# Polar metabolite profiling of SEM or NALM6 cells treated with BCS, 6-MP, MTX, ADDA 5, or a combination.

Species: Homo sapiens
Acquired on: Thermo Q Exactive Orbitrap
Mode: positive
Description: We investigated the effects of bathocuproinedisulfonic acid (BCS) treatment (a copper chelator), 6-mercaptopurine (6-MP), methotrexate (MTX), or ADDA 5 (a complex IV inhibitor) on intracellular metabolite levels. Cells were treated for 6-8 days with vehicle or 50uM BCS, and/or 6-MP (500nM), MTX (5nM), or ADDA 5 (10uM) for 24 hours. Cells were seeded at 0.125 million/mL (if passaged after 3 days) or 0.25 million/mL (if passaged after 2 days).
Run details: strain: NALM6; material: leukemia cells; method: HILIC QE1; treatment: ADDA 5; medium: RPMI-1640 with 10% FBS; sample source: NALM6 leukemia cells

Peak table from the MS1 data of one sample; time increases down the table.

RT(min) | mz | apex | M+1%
9.95 | 385.027 | 7.9e4 | -
9.95 | 133.079 | 7.3e4 | -
9.95 | 172.141 | 7.1e4 | -
9.95 | 374.362 | 6.6e4 | -
9.97 | 342.091 | 8.1e4 | -
10.00 | 124.123 | 3.7e5 | -
10.00 | 99.068 | 7.1e4 | -
10.03 | 126.087 | 1.4e5 | -
10.06 | 84.055 | 8.4e4 | -
10.06 | 135.101 | 8.1e4 | -
10.06 | 342.042 | 6.2e4 | -
10.08 | 261.071 | 5.5e5 | -
10.08 | 313.066 | 4.3e5 | 17
10.08 | 391.097 | 4.0e5 | -
10.08 | 308.097 | 3.3e5 | -
10.08 | 349.087 | 3.0e5 | -
10.08 | 403.118 | 2.9e5 | -
10.08 | 389.080 | 2.8e5 | -
10.08 | 331.076 | 2.7e5 | -
10.08 | 437.091 | 2.1e5 | -
10.08 | 366.102 | 1.9e5 | -
10.08 | 247.087 | 1.5e5 | -
10.08 | 421.108 | 1.2e5 | -
10.08 | 346.124 | 1.0e5 | -
10.08 | 406.097 | 8.8e4 | -
10.08 | 482.995 | 8.0e4 | -
10.08 | 214.180 | 7.8e4 | -
10.08 | 376.098 | 7.7e4 | -
10.08 | 288.070 | 7.7e4 | -
10.08 | 381.170 | 7.4e4 | -
10.08 | 156.138 | 7.3e4 | -
10.08 | 184.064 | 6.9e4 | -
10.08 | 379.098 | 6.2e4 | -
10.08 | 139.086 | 6.0e4 | -
10.11 | 252.992 | 2.8e5 | -
10.11 | 334.076 | 2.1e5 | -
10.11 | 274.055 | 1.9e5 | -
10.11 | 420.318 | 6.1e4 | -
10.14 | 249.107 | 7.1e5 | -
10.14 | 275.087 | 6.5e5 | -
10.14 | 257.076 | 6.4e5 | -
10.14 | 124.049 | 3.9e5 | -
10.14 | 124.094 | 3.8e5 | -
10.14 | 216.086 | 3.7e5 | -
10.14 | 366.066 | 3.1e5 | -
10.14 | 279.090 | 2.8e5 | -
10.14 | 252.071 | 2.0e5 | -
10.14 | 476.033 | 2.0e5 | -
10.14 | 282.081 | 1.3e5 | -
10.14 | 318.092 | 1.1e5 | -
10.14 | 286.055 | 1.0e5 | -
10.14 | 175.071 | 1.0e5 | -
10.14 | 143.081 | 9.5e4 | -
10.14 | 441.065 | 8.5e4 | -
10.14 | 360.139 | 8.3e4 | -
10.14 | 229.045 | 8.0e4 | -
10.14 | 279.070 | 7.8e4 | -
10.14 | 411.124 | 7.6e4 | -
10.14 | 431.093 | 6.3e4 | -
10.14 | 250.055 | 6.3e4 | -
10.14 | 403.097 | 6.2e4 | -
10.14 | 167.034 | 5.8e4 | -
10.16 | 295.113 | 4.2e5 | -
10.16 | 442.062 | 3.4e5 | -
10.16 | 458.022 | 9.4e4 | -
10.16 | 246.060 | 7.6e4 | -
10.16 | 216.017 | 6.4e4 | -
10.19 | 231.010 | 2.3e5 | -
10.19 | 336.102 | 4.9e4 | -
10.22 | 584.088 | 5.0e5 | 22
10.22 | 72.068 | 4.1e5 | -
10.22 | 589.043 | 1.1e5 | -
10.22 | 142.122 | 6.8e4 | -
10.24 | 333.092 | 3.5e5 | -
10.24 | 422.035 | 3.2e5 | -
10.24 | 277.066 | 2.6e5 | -
10.24 | 291.129 | 2.4e5 | -
10.24 | 200.040 | 2.2e5 | -
10.24 | 561.921 | 2.2e5 | -
10.24 | 226.055 | 1.5e5 | -
10.24 | 195.135 | 1.2e5 | -
10.24 | 434.091 | 6.8e4 | -
10.24 | 261.060 | 6.7e4 | -
10.24 | 461.001 | 6.4e4 | -
10.24 | 567.968 | 6.1e4 | -
10.24 | 601.950 | 5.7e4 | -
10.27 | 165.051 | 3.7e5 | -
10.27 | 529.985 | 2.2e5 | -
10.27 | 523.997 | 1.3e5 | -
10.27 | 602.947 | 1.3e5 | -
10.27 | 180.050 | 7.9e4 | -
10.27 | 258.916 | 7.2e4 | -
10.27 | 526.012 | 6.9e4 | -
10.27 | 313.051 | 5.9e4 | -
10.27 | 367.035 | 5.3e4 | -
10.27 | 163.111 | 5.2e4 | -
10.30 | 428.036 | 6.1e5 | -
10.30 | 737.993 | 5.1e5 | 36
10.30 | 589.009 | 2.6e5 | 42
10.30 | 344.108 | 1.9e5 | -
10.30 | 627.947 | 1.1e5 | -
10.30 | 551.952 | 1.0e5 | -
10.30 | 759.974 | 9.6e4 | -
10.30 | 312.126 | 9.5e4 | -
10.30 | 546.998 | 8.7e4 | -
10.30 | 564.919 | 7.6e4 | -
10.30 | 309.226 | 6.7e4 | -
10.30 | 563.921 | 6.6e4 | -
10.30 | 542.006 | 5.9e4 | -
10.30 | 507.259 | 4.5e4 | -
10.35 | 155.092 | 4.3e5 | -
10.35 | 124.124 | 3.3e5 | -
10.35 | 124.072 | 1.4e5 | -
10.35 | 268.066 | 9.7e4 | -
10.35 | 124.103 | 9.4e4 | -
10.35 | 139.074 | 8.1e4 | -
10.35 | 122.071 | 7.0e4 | -
10.35 | 317.061 | 6.3e4 | -
10.35 | 179.045 | 6.1e4 | -
10.35 | 198.185 | 5.3e4 | -
10.35 | 505.986 | 5.3e4 | -
10.35 | 282.115 | 4.7e4 | -
10.38 | 348.069 | 5.2e5 | -
10.38 | 202.108 | 1.1e5 | -
10.38 | 241.066 | 1.0e5 | -
10.38 | 438.123 | 7.2e4 | -
10.41 | 452.102 | 7.4e4 | -
10.41 | 376.086 | 6.6e4 | -
10.41 | 382.077 | 5.4e4 | -
10.43 | 363.066 | 7.5e4 | -
10.43 | 278.120 | 5.9e4 | -
10.43 | 99.068 | 5.8e4 | -
10.43 | 139.086 | 5.5e4 | -
10.46 | 391.043 | 2.5e5 | -
10.46 | 251.087 | 2.1e5 | -
10.46 | 746.097 | 1.7e5 | -
10.46 | 569.008 | 9.7e4 | -
10.46 | 272.076 | 9.3e4 | -
10.46 | 428.384 | 8.5e4 | -
10.46 | 447.017 | 6.6e4 | -
10.46 | 429.039 | 6.5e4 | -
10.46 | 342.081 | 5.9e4 | -
10.46 | 173.055 | 5.7e4 | -
10.46 | 415.172 | 5.7e4 | -
10.46 | 450.018 | 5.6e4 | -
10.46 | 177.050 | 5.3e4 | -
10.46 | 308.060 | 5.3e4 | -
10.46 | 118.050 | 5.2e4 | -
10.46 | 147.080 | 5.1e4 | -
10.49 | 229.199 | 6.6e4 | -
10.51 | 124.093 | 5.9e5 | -
10.51 | 365.025 | 7.5e4 | -
10.51 | 150.102 | 4.3e4 | -
10.54 | 125.092 | 1.1e5 | -
10.54 | 156.149 | 3.9e4 | -
10.57 | 104.107 | 6.8e5 | -
10.57 | 247.055 | 2.8e5 | -
10.57 | 362.118 | 2.5e5 | -
10.57 | 445.177 | 6.5e4 | -
10.57 | 112.075 | 6.0e4 | -
10.57 | 265.066 | 5.6e4 | -
10.60 | 375.114 | 3.5e5 | -
10.60 | 124.123 | 2.3e5 | -
10.60 | 370.097 | 1.4e5 | -
10.60 | 412.389 | 8.1e4 | -
10.60 | 172.133 | 7.8e4 | -
10.60 | 128.070 | 7.7e4 | -
10.60 | 84.055 | 6.4e4 | -
10.60 | 178.159 | 5.4e4 | -
10.60 | 452.245 | 5.3e4 | -
10.60 | 255.100 | 4.8e4 | -
10.60 | 125.037 | 4.7e4 | -
10.60 | 194.044 | 4.0e4 | -
10.60 | 202.143 | 3.9e4 | -
10.60 | 226.158 | 3.9e4 | -
10.62 | 277.102 | 6.2e5 | 10
10.62 | 231.097 | 5.5e5 | -
10.62 | 275.087 | 3.1e5 | -
10.62 | 451.119 | 1.9e5 | -
10.62 | 441.079 | 1.7e5 | -
10.62 | 365.068 | 1.5e5 | -
10.62 | 360.113 | 1.3e5 | -
10.62 | 231.061 | 1.2e5 | -
10.62 | 305.097 | 9.8e4 | -
10.62 | 470.113 | 9.0e4 | -
10.62 | 198.148 | 8.7e4 | -
10.62 | 307.065 | 8.0e4 | -
10.62 | 513.119 | 6.6e4 | -
10.62 | 349.074 | 6.6e4 | -
10.62 | 143.039 | 6.2e4 | -
10.62 | 281.098 | 6.2e4 | -
10.62 | 449.103 | 6.2e4 | -
10.62 | 334.087 | 6.1e4 | -
10.62 | 214.180 | 6.1e4 | -
10.62 | 495.108 | 6.0e4 | -
10.62 | 206.055 | 5.9e4 | -
10.62 | 163.071 | 5.7e4 | -
10.62 | 319.113 | 5.6e4 | -
10.62 | 284.098 | 5.4e4 | -
10.62 | 330.029 | 5.4e4 | -
10.62 | 151.096 | 5.2e4 | -
10.62 | 176.055 | 5.0e4 | -
10.62 | 183.040 | 4.9e4 | -
10.62 | 163.111 | 4.8e4 | -
10.62 | 120.102 | 4.7e4 | -
10.62 | 246.060 | 4.3e4 | -
10.62 | 260.185 | 4.3e4 | -
10.65 | 229.045 | 2.4e5 | -
10.65 | 230.027 | 1.9e5 | -
10.65 | 206.113 | 1.4e5 | -
10.65 | 351.103 | 1.3e5 | -
10.65 | 247.087 | 1.2e5 | -
10.65 | 124.068 | 8.3e4 | -
10.65 | 548.228 | 7.8e4 | -
10.65 | 537.190 | 7.7e4 | -
10.65 | 354.227 | 6.7e4 | -
10.65 | 237.195 | 6.6e4 | -
10.65 | 381.170 | 6.6e4 | -
10.65 | 374.362 | 6.0e4 | -
10.65 | 312.126 | 5.8e4 | -
10.65 | 663.452 | 5.7e4 | -
10.65 | 379.097 | 5.4e4 | -
10.65 | 482.996 | 5.2e4 | -
10.65 | 313.117 | 4.8e4 | -
10.65 | 254.120 | 4.7e4 | -
10.65 | 98.096 | 4.7e4 | -
10.65 | 246.000 | 4.5e4 | -
10.65 | 462.360 | 4.2e4 | -
10.68 | 242.641 | 3.8e5 | -
10.68 | 436.222 | 8.6e4 | -
10.68 | 618.073 | 7.9e4 | -
10.68 | 165.113 | 4.0e4 | -
10.76 | 181.008 | 2.3e5 | -
10.76 | 124.050 | 2.2e5 | -
10.76 | 361.087 | 8.3e4 | -
10.76 | 434.092 | 8.1e4 | -
10.76 | 410.092 | 6.3e4 | -
10.76 | 129.065 | 4.2e4 | -
10.76 | 359.370 | 4.1e4 | -
10.79 | 296.097 | 3.9e5 | -
10.79 | 484.275 | 9.4e4 | -
10.79 | 433.330 | 6.3e4 | -
10.79 | 425.083 | 6.1e4 | -
10.79 | 190.107 | 5.4e4 | -
10.79 | 174.039 | 4.8e4 | -
10.79 | 170.044 | 4.6e4 | -
10.79 | 85.076 | 4.4e4 | -
10.79 | 188.128 | 4.3e4 | -
10.79 | 484.253 | 4.0e4 | -
10.79 | 100.039 | 3.4e4 | -
10.81 | 85.039 | 6.9e5 | -
10.81 | 72.068 | 4.6e5 | -
10.81 | 347.071 | 2.8e5 | -
10.81 | 529.986 | 9.7e4 | -
10.81 | 147.028 | 9.5e4 | -
10.81 | 123.079 | 8.4e4 | -
10.81 | 151.050 | 4.7e4 | -
10.81 | 124.039 | 4.6e4 | -
10.81 | 212.164 | 4.6e4 | -
10.81 | 182.044 | 3.7e4 | -
10.81 | 156.102 | 3.5e4 | -
10.84 | 190.034 | 2.9e5 | -
10.84 | 124.123 | 2.4e5 | -
10.84 | 167.154 | 1.4e5 | -
10.84 | 189.050 | 9.8e4 | -
10.84 | 383.092 | 7.9e4 | -
10.84 | 124.105 | 7.5e4 | -
10.84 | 196.006 | 6.4e4 | -
10.84 | 135.101 | 6.4e4 | -
10.84 | 267.118 | 6.0e4 | -
10.84 | 156.138 | 6.0e4 | -
10.84 | 226.159 | 5.3e4 | -
10.84 | 206.077 | 5.0e4 | -
10.84 | 152.082 | 4.1e4 | -
10.87 | 236.123 | 4.3e5 | -
10.87 | 537.037 | 3.1e5 | 22
10.87 | 597.999 | 3.0e5 | 25
10.87 | 216.050 | 2.8e5 | -
10.87 | 346.087 | 1.7e5 | -
10.87 | 314.107 | 1.2e5 | -
10.87 | 260.039 | 1.1e5 | -
10.87 | 469.129 | 1.0e5 | -
10.87 | 290.268 | 9.0e4 | -
10.87 | 474.084 | 7.4e4 | -
10.87 | 439.223 | 6.9e4 | -
10.87 | 268.066 | 6.7e4 | -
10.87 | 185.164 | 6.5e4 | -
10.87 | 289.066 | 6.5e4 | -
10.87 | 161.070 | 5.2e4 | -
10.87 | 261.071 | 5.0e4 | -
10.87 | 112.087 | 4.8e4 | -
10.87 | 200.164 | 3.6e4 | -
10.87 | 163.132 | 3.5e4 | -
10.89 | 124.095 | 2.4e5 | -
10.89 | 88.112 | 1.3e5 | -
10.89 | 344.108 | 8.3e4 | -
10.89 | 336.092 | 7.8e4 | -
10.89 | 360.053 | 7.8e4 | -
10.89 | 386.080 | 6.3e4 | -
10.89 | 154.061 | 5.5e4 | -
10.89 | 181.097 | 5.2e4 | -
10.89 | 221.055 | 4.5e4 | -
10.89 | 448.119 | 4.4e4 | -
10.89 | 96.044 | 3.9e4 | -
10.92 | 225.071 | 1.8e5 | -
10.92 | 338.071 | 1.3e5 | -
10.92 | 211.018 | 8.3e4 | -
10.92 | 240.050 | 6.9e4 | -
10.92 | 101.066 | 5.9e4 | -
10.92 | 193.008 | 5.3e4 | -
10.92 | 354.102 | 5.1e4 | -
10.92 | 144.029 | 4.5e4 | -
10.95 | 244.045 | 1.5e5 | -
10.95 | 377.082 | 1.4e5 | -
10.95 | 255.008 | 5.5e4 | -
10.95 | 320.108 | 5.0e4 | -
10.95 | 194.044 | 4.8e4 | -
10.95 | 133.079 | 4.8e4 | -
10.95 | 179.045 | 4.7e4 | -
10.95 | 194.084 | 4.4e4 | -
10.98 | 124.051 | 1.7e5 | -
10.98 | 446.094 | 1.6e5 | -
10.98 | 443.051 | 9.7e4 | -
10.98 | 465.033 | 7.8e4 | -
10.98 | 256.985 | 4.9e4 | -
10.98 | 179.081 | 4.6e4 | -
10.98 | 395.092 | 3.5e4 | -
11.00 | 199.014 | 2.3e5 | -
11.00 | 196.016 | 1.6e5 | -
11.00 | 139.987 | 1.2e5 | -
11.00 | 165.067 | 1.2e5 | -
11.00 | 200.012 | 6.1e4 | -
11.00 | 115.964 | 5.6e4 | -
11.00 | 89.071 | 5.1e4 | -
11.00 | 323.045 | 4.5e4 | -
11.00 | 164.128 | 4.4e4 | -
11.00 | 173.201 | 3.8e4 | -
11.00 | 239.012 | 3.1e4 | -
11.03 | 124.092 | 6.5e5 | -
11.03 | 247.055 | 4.1e5 | -
11.03 | 156.990 | 3.8e5 | -
11.03 | 182.077 | 1.5e5 | -
11.03 | 141.051 | 1.5e5 | -
11.03 | 157.988 | 1.5e5 | -
11.03 | 198.017 | 1.4e5 | -
11.03 | 229.973 | 9.2e4 | -
11.03 | 315.067 | 6.4e4 | -
11.03 | 445.977 | 5.6e4 | -
11.03 | 254.061 | 5.4e4 | -
11.03 | 271.997 | 5.3e4 | -
11.03 | 153.993 | 4.9e4 | -
11.03 | 261.060 | 4.8e4 | -
11.03 | 397.202 | 4.0e4 | -
11.03 | 355.097 | 3.8e4 | -
11.06 | 123.040 | 7.8e5 | 9
11.06 | 307.076 | 5.6e5 | 9
11.06 | 154.990 | 5.4e5 | -
11.06 | 102.055 | 5.3e5 | -
11.06 | 195.025 | 5.0e5 | -
11.06 | 213.035 | 2.3e5 | -
11.06 | 158.986 | 1.7e5 | -
11.06 | 270.001 | 1.7e5 | -
11.06 | 228.975 | 1.6e5 | -
11.06 | 236.051 | 1.6e5 | -
11.06 | 174.997 | 1.4e5 | -
11.06 | 172.024 | 1.3e5 | -
11.06 | 169.977 | 1.2e5 | -
11.06 | 95.060 | 1.2e5 | -
11.06 | 181.014 | 7.9e4 | -
11.06 | 197.022 | 7.4e4 | -
11.06 | 82.014 | 7.1e4 | -
11.06 | 194.029 | 6.0e4 | -
11.06 | 420.318 | 5.4e4 | -
11.06 | 158.117 | 5.1e4 | -
11.06 | 141.983 | 5.1e4 | -
11.06 | 337.076 | 5.0e4 | -
11.06 | 124.105 | 4.8e4 | -
11.06 | 252.029 | 4.8e4 | -
11.06 | 110.071 | 4.8e4 | -
11.06 | 204.086 | 4.7e4 | -
11.06 | 171.040 | 4.6e4 | -
11.06 | 128.107 | 4.5e4 | -
11.06 | 168.029 | 3.4e4 | -
11.06 | 354.336 | 3.3e4 | -
11.08 | 226.974 | 2.0e5 | -
11.08 | 443.094 | 1.8e5 | -
11.08 | 113.963 | 1.3e5 | -
11.08 | 197.001 | 8.8e4 | -
11.08 | 319.065 | 6.4e4 | -
11.08 | 263.050 | 6.4e4 | -
11.08 | 206.055 | 5.4e4 | -
11.08 | 274.040 | 4.4e4 | -
11.08 | 152.994 | 4.3e4 | -
11.08 | 143.081 | 4.3e4 | -
11.08 | 323.015 | 3.1e4 | -
11.11 | 366.066 | 1.8e5 | -
11.11 | 124.096 | 1.5e5 | -
11.11 | 87.091 | 5.6e4 | -
11.11 | 217.007 | 5.0e4 | -
11.11 | 142.086 | 4.2e4 | -
